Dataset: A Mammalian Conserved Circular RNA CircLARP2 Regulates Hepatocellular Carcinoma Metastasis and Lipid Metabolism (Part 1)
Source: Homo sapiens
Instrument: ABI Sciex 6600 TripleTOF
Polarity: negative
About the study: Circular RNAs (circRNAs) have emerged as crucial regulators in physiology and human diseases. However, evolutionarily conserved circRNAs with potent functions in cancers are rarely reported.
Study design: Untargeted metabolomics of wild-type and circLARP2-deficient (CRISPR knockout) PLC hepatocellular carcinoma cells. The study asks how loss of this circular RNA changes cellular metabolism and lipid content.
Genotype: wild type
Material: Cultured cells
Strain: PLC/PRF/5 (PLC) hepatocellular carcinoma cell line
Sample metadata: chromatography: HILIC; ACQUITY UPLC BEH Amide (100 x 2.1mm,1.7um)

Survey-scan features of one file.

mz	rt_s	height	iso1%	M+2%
1167.069	312	9.3e3	23	-
1137.547	312	4.8e3	-	-
838.540	312	4.3e3	-	-
1152.737	312	4.2e3	-	-
291.012	312	3.5e3	-	-
891.527	312	3.0e3	-	-
144.025	312	2.6e3	-	-
741.005	312	1.9e3	-	-
64.044	312	1.3e3	-	-
965.048	312	1.2e3	-	-
978.006	312	1.1e3	-	-
566.999	313	9.7e3	-	-
390.030	313	5.4e3	-	-
1138.062	313	1.8e3	-	-
473.031	313	1.2e3	-	-
719.339	313	1.2e3	-	-
631.054	313	8.6e3	-	-
904.020	313	8.1e3	45	-
1014.054	313	5.6e3	-	-
850.027	313	4.5e3	-	-
1055.538	313	4.1e3	-	-
1046.064	313	4.1e3	-	-
472.885	313	3.1e3	-	-
973.523	313	2.7e3	-	-
1015.030	313	2.0e3	-	-
1133.046	313	2.0e3	-	-
1101.010	313	1.6e3	-	-
933.022	313	1.6e3	-	-
1183.022	313	1.6e3	-	-
990.044	313	1.6e3	-	-
1097.741	313	1.6e3	-	-
64.039	313	1.6e3	-	-
373.001	313	1.5e3	-	-
64.274	313	1.2e3	-	-
1138.044	313	1.2e3	-	-
1026.021	313	1.2e3	-	-
1010.013	313	1.2e3	-	-
309.036	313	1.2e3	-	-
1153.042	313	1.2e3	-	-
467.555	314	7.7e3	26	-
